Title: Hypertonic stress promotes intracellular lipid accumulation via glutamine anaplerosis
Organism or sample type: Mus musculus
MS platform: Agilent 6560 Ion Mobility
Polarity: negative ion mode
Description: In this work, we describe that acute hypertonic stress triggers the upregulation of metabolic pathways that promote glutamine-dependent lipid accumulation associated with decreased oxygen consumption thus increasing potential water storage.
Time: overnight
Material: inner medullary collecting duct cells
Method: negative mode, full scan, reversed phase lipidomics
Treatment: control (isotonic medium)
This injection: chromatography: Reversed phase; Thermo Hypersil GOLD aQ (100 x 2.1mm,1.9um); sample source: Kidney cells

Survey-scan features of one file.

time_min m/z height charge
18.29 1404.992 1.1e4 -
18.29 1165.078 7.9e3 -
18.31 481.018 1.5e4 -
18.31 244.995 1.4e4 -
18.31 1003.063 1.1e4 -
18.31 1423.960 1.0e4 -
18.31 170.988 8.9e3 -
18.31 1199.082 8.0e3 -
18.31 1203.084 7.7e3 -
18.33 883.054 1.3e4 -
18.34 693.038 1.5e4 -
18.34 715.040 1.5e4 -
18.34 849.053 1.3e4 -
18.34 919.057 1.2e4 -
18.34 1097.072 9.2e3 -
18.34 1201.083 8.4e3 -
18.36 313.006 1.6e4 -
18.36 263.003 1.4e4 -
18.36 795.046 1.3e4 -
18.36 887.054 1.2e4 -
18.36 935.059 1.2e4 -
18.36 965.061 1.1e4 -
18.36 214.996 1.0e4 -
18.38 611.031 1.6e4 -
18.38 647.034 1.4e4 -
18.39 245.001 1.3e4 -
18.39 305.020 1.2e4 -
18.39 202.995 8.4e3 -
18.41 363.008 1.8e4 -
18.41 1063.068 9.6e3 -
18.41 1083.071 9.4e3 -
18.43 242.988 1.6e4 -
18.43 1375.962 1.5e4 1
18.43 649.034 1.4e4 -
18.43 393.010 1.4e4 -
18.43 260.996 1.0e4 -
18.43 1159.078 8.9e3 -
18.43 207.005 8.0e3 -
18.44 1057.067 1.0e4 -
18.44 211.000 1.0e4 -
18.46 304.996 1.4e4 -
18.46 1007.065 1.1e4 -
18.46 1101.072 1.0e4 -
18.46 927.948 9.5e3 1
18.46 1151.076 8.6e3 -
18.46 1179.078 7.9e3 -
18.48 303.004 1.4e4 -
18.48 1189.081 8.8e3 -
18.48 1344.913 8.0e3 -
18.48 1191.081 7.8e3 -
18.49 487.020 1.9e4 -
18.49 369.004 1.8e4 -
18.49 254.988 1.5e4 -
18.49 327.004 1.3e4 -
18.49 899.056 1.2e4 -
18.51 743.042 1.4e4 -
18.51 967.060 1.1e4 -
18.51 233.004 1.0e4 -
18.51 1187.083 8.4e3 -
18.53 345.008 1.6e4 -
18.53 273.009 1.5e4 -
18.53 637.033 1.4e4 -
18.53 295.001 1.3e4 -
18.53 267.005 1.3e4 -
18.53 279.002 1.2e4 -
18.53 1153.078 8.7e3 -
18.54 309.000 2.4e4 -
18.54 837.050 1.3e4 -
18.54 244.995 1.2e4 -
18.54 963.062 1.2e4 -
18.54 1442.015 9.5e3 1
18.56 387.015 1.8e4 -
18.58 235.000 9.7e3 -
18.58 229.008 9.3e3 -
18.59 323.010 2.2e4 -
18.59 453.015 1.6e4 -
18.59 707.040 1.4e4 -
18.59 241.009 1.4e4 -
18.59 292.998 1.3e4 -
18.61 451.017 1.7e4 -
18.61 599.028 1.4e4 -
18.61 369.034 1.2e4 -
18.61 1137.075 8.1e3 -
18.63 166.994 7.9e3 -
18.64 236.997 1.8e4 -
18.64 301.004 1.7e4 -
18.64 877.054 1.2e4 -
18.64 1049.068 9.7e3 -
18.64 373.186 8.2e3 -
18.66 343.005 1.5e4 -
18.68 783.046 1.3e4 -
18.68 357.190 7.7e3 -
18.69 465.018 1.9e4 -
18.69 317.004 1.5e4 -
18.69 178.995 8.7e3 -
18.71 375.006 1.6e4 -
18.71 261.000 1.0e4 -
18.73 1075.067 9.6e3 -
18.73 215.128 9.1e3 -
18.74 244.996 1.5e4 -
18.74 304.997 1.5e4 -
18.74 521.023 1.4e4 -
18.74 127.040 8.0e3 -
18.76 389.010 1.6e4 -
18.76 385.012 1.4e4 -
18.76 311.004 1.2e4 -
18.76 267.006 1.2e4 -
18.78 264.991 1.5e4 -
18.78 271.004 1.2e4 -
18.78 266.988 1.2e4 -
18.78 154.993 8.4e3 -
18.79 433.014 2.0e4 -
18.79 230.996 1.3e4 -
18.79 294.998 1.3e4 -
18.79 251.002 1.3e4 -
18.79 997.064 1.1e4 -
18.79 200.999 8.2e3 -
18.79 387.202 8.0e3 -
18.81 469.020 1.8e4 -
18.81 951.060 1.1e4 -
18.81 238.995 8.0e3 -
18.83 711.039 1.5e4 -
18.83 243.004 1.2e4 -
18.83 317.160 8.4e3 -
18.83 243.123 8.1e3 -
18.84 519.023 1.7e4 -
18.84 429.016 1.4e4 -
18.84 336.999 1.4e4 -
18.84 337.027 1.1e4 -
18.84 1199.082 8.0e3 -
18.86 615.031 1.5e4 -
18.88 373.186 8.5e3 -
18.89 299.000 1.7e4 -
18.89 1165.076 7.9e3 -
18.91 1432.020 1.6e4 -
18.91 335.006 1.4e4 -
18.91 292.998 1.4e4 -
18.91 273.015 1.3e4 -
18.91 1045.064 1.1e4 -
18.91 1171.080 8.2e3 -
18.92 337.007 1.5e4 -
18.92 305.020 1.3e4 -
18.94 271.018 8.2e3 -
18.96 254.988 1.7e4 -
18.96 197.002 7.9e3 -
18.98 283.004 1.4e4 -
18.99 605.030 1.4e4 -
18.99 251.002 1.1e4 -
19.01 413.012 1.8e4 -
19.01 643.034 1.6e4 -
19.01 230.988 1.5e4 -
19.01 266.998 1.2e4 -
19.01 1039.068 1.0e4 -
19.02 763.044 1.3e4 -
19.04 501.022 1.6e4 -
19.04 264.996 1.5e4 -
19.04 263.002 1.4e4 -
19.04 939.059 1.1e4 -
19.04 257.175 8.5e3 -
19.06 457.016 1.4e4 -
19.06 295.002 1.4e4 -
19.06 1425.978 8.4e3 -
19.06 431.228 7.7e3 -
19.07 775.045 1.5e4 -
19.07 207.005 8.8e3 -
19.09 551.026 1.6e4 -
19.11 531.022 1.6e4 -
19.11 725.041 1.5e4 -
19.11 315.006 1.4e4 -
19.11 299.150 7.8e3 -
19.11 1205.081 7.7e3 -
19.12 377.009 1.5e4 -
19.12 1191.078 8.0e3 -
19.12 243.123 7.7e3 -
19.14 369.034 1.2e4 -
19.14 1029.064 1.1e4 -
19.16 543.026 1.4e4 -
19.16 231.004 1.3e4 -
19.17 205.006 8.4e3 -
19.19 1174.045 1.1e4 -
19.21 273.009 1.4e4 -
19.21 1193.081 8.0e3 -
19.22 569.026 1.7e4 -
19.22 241.005 1.4e4 -
19.22 305.020 1.2e4 -
19.22 1175.075 1.1e4 -
19.22 271.004 1.1e4 -
19.22 127.040 8.0e3 -
19.22 1181.081 7.7e3 -
19.24 373.186 8.6e3 -
19.24 1183.080 7.7e3 -
19.26 286.999 2.0e4 -
19.26 397.013 1.6e4 -
19.27 238.995 9.2e3 -
19.27 1141.078 8.5e3 -
19.27 1139.076 8.4e3 -
19.29 254.995 1.6e4 -
19.31 1055.070 9.7e3 -
19.32 283.004 1.4e4 -
19.32 245.002 1.2e4 -
19.34 337.000 1.5e4 -
19.34 337.027 1.1e4 -
19.37 327.002 1.5e4 -
19.39 429.016 1.5e4 -
19.42 267.006 1.3e4 -
19.42 987.061 1.1e4 -
19.44 971.059 1.1e4 -
19.44 271.005 1.1e4 -
19.44 212.998 1.1e4 -
19.44 1001.062 1.1e4 -
19.44 299.150 8.5e3 -
19.44 206.988 8.4e3 -
19.44 319.038 8.0e3 -
19.46 282.999 1.5e4 -
19.46 337.001 1.5e4 -
19.46 903.056 1.3e4 -
19.46 921.058 1.2e4 -
19.46 1187.081 8.1e3 -
19.46 1189.081 8.1e3 -
19.49 431.228 8.1e3 -
19.51 325.001 1.7e4 -
19.51 467.017 1.6e4 -
19.51 495.019 1.6e4 -
19.51 244.996 1.3e4 -
19.51 255.003 1.2e4 -
19.52 327.000 1.2e4 -
19.52 1021.066 9.8e3 -
19.52 127.040 8.4e3 -
19.54 187.000 1.2e4 -
19.56 403.012 1.6e4 -
19.56 349.006 1.6e4 -
19.56 230.988 1.4e4 -
19.56 1087.070 9.7e3 -
19.57 242.991 1.7e4 -
19.57 735.043 1.4e4 -
19.57 199.000 9.0e3 -
19.59 441.011 1.5e4 -
19.59 1201.084 7.7e3 -
19.61 471.017 1.5e4 -
19.61 297.001 1.4e4 -
19.61 337.008 1.4e4 -
19.62 319.002 2.2e4 -
19.62 409.010 1.4e4 -
19.62 116.996 7.6e3 -
19.65 709.038 1.6e4 -
19.65 176.998 1.2e4 -
19.65 1131.073 1.0e4 -
19.65 265.009 9.9e3 -
19.65 387.202 8.9e3 -
19.65 253.009 8.7e3 -
19.67 493.022 1.5e4 -
19.69 304.998 1.4e4 -
19.70 242.988 1.5e4 -
19.70 222.999 1.1e4 -
19.70 973.060 1.1e4 -
19.72 563.026 1.5e4 -
19.72 977.062 1.0e4 -
19.72 1059.066 9.8e3 -
19.74 244.985 1.5e4 -
19.74 264.991 1.3e4 -
19.74 1177.078 8.4e3 -
19.75 219.004 1.2e4 -
19.77 228.991 1.2e4 -
19.79 867.054 1.2e4 -
19.80 455.016 2.0e4 -
19.80 559.027 1.6e4 -
19.80 803.048 1.3e4 -
19.80 377.012 1.3e4 -
19.82 257.003 1.5e4 -
19.82 757.044 1.4e4 -
19.82 777.045 1.3e4 -
19.84 261.001 1.1e4 -
19.84 209.001 1.0e4 -
19.84 251.010 1.0e4 -
19.85 336.999 1.5e4 -
19.85 387.202 8.3e3 -
19.85 261.013 7.8e3 -
19.87 351.007 2.1e4 -
19.87 383.012 2.0e4 -
19.87 265.009 9.7e3 -
19.87 238.995 8.9e3 -
19.89 254.988 1.5e4 -
19.92 263.003 1.3e4 -
19.94 431.014 1.7e4 -
19.94 353.008 1.7e4 -
19.94 1033.065 1.0e4 -
19.94 201.113 1.0e4 -
19.95 1185.081 7.8e3 -
19.99 289.007 1.7e4 -
19.99 250.994 1.2e4 -
19.99 255.004 1.2e4 -
20.00 509.022 1.6e4 -
20.00 329.005 1.4e4 -
20.00 257.175 8.4e3 -
20.02 525.024 1.5e4 -
20.04 337.001 1.6e4 -
20.04 491.019 1.5e4 -
20.04 279.002 1.2e4 -
20.04 207.005 8.6e3 -
20.05 371.010 1.6e4 -
20.05 691.038 1.4e4 -
20.05 235.000 9.8e3 -
20.05 111.045 9.4e3 -
20.07 267.005 1.2e4 -
20.09 573.027 1.3e4 -
20.09 369.034 1.2e4 -
20.10 339.007 2.0e4 -
20.10 242.988 1.5e4 -
20.10 753.045 1.4e4 -
20.10 233.004 1.1e4 -
20.10 207.000 9.0e3 -
20.12 511.023 1.6e4 -
20.12 321.008 1.6e4 -
20.12 254.989 1.5e4 -
20.15 437.018 1.9e4 -
20.15 224.998 1.4e4 -
20.15 170.987 8.5e3 -
20.17 245.001 1.3e4 -
20.17 489.272 7.7e3 -
20.19 443.016 1.5e4 -
20.19 260.998 1.1e4 -
20.22 337.007 1.6e4 -
20.22 251.002 1.4e4 -
20.22 1027.066 1.1e4 -
20.24 304.997 1.5e4 -
20.25 281.000 1.8e4 -
20.25 639.035 1.4e4 -
20.25 178.994 8.7e3 -
20.27 597.029 1.6e4 -
20.27 1031.063 1.1e4 -
20.27 265.009 9.8e3 -
20.30 185.082 1.0e4 -
20.30 215.128 9.7e3 -
20.32 355.013 2.1e4 -
20.32 423.011 2.0e4 -
20.32 893.056 1.2e4 -
20.32 243.123 8.3e3 -
20.34 273.009 1.5e4 -
20.34 250.994 1.2e4 -
20.35 255.003 1.0e4 -
20.35 243.004 8.8e3 -
20.35 1012.060 8.0e3 -
20.37 683.037 1.5e4 -
20.37 994.937 1.5e4 -
20.37 271.005 1.1e4 -
20.38 226.997 2.1e4 -
20.38 263.002 1.3e4 -
20.38 1193.079 8.0e3 -
20.38 253.009 7.7e3 -
20.40 241.007 1.5e4 -
20.40 1015.063 1.1e4 -
20.42 401.010 2.1e4 -
20.42 1013.064 1.1e4 -
20.43 331.003 1.8e4 -
20.43 295.001 1.4e4 -
20.45 489.019 1.4e4 -
20.45 407.010 1.4e4 -
20.45 230.997 1.3e4 -
20.47 264.991 1.5e4 -
20.47 253.009 7.9e3 -
20.48 369.003 1.8e4 -
20.48 299.150 8.6e3 -
20.50 269.001 1.9e4 -
20.50 274.999 1.7e4 -
20.50 293.002 1.1e4 -
20.50 214.996 1.0e4 -
20.50 154.993 7.9e3 -
20.50 357.190 7.8e3 -
20.55 291.006 2.4e4 -
20.55 385.011 1.6e4 -
20.57 254.988 1.6e4 -
20.57 304.997 1.4e4 -
20.57 266.998 1.2e4 -
20.57 255.007 1.2e4 -
20.57 1043.066 1.1e4 -
20.57 270.999 1.0e4 -
20.57 431.228 8.6e3 -
20.57 178.994 8.5e3 -
20.57 221.003 7.9e3 -
20.58 671.038 1.5e4 -
20.58 809.048 1.3e4 -
20.58 263.010 1.2e4 -
20.60 317.160 9.4e3 -
20.62 549.023 1.6e4 -
20.62 267.006 1.1e4 -
20.62 1207.080 7.9e3 -
20.62 1225.081 7.7e3 -
20.63 305.020 1.2e4 -
20.65 405.015 2.2e4 -
20.65 529.025 1.7e4 -
20.65 1019.064 1.0e4 -
20.67 242.992 1.7e4 -
20.67 154.993 7.8e3 -
20.70 663.034 1.4e4 -
20.72 767.046 1.4e4 -
20.72 1053.069 9.8e3 -
20.72 127.040 9.4e3 -
20.73 337.028 1.3e4 -
20.73 187.097 7.9e3 -
20.75 553.025 1.3e4 -
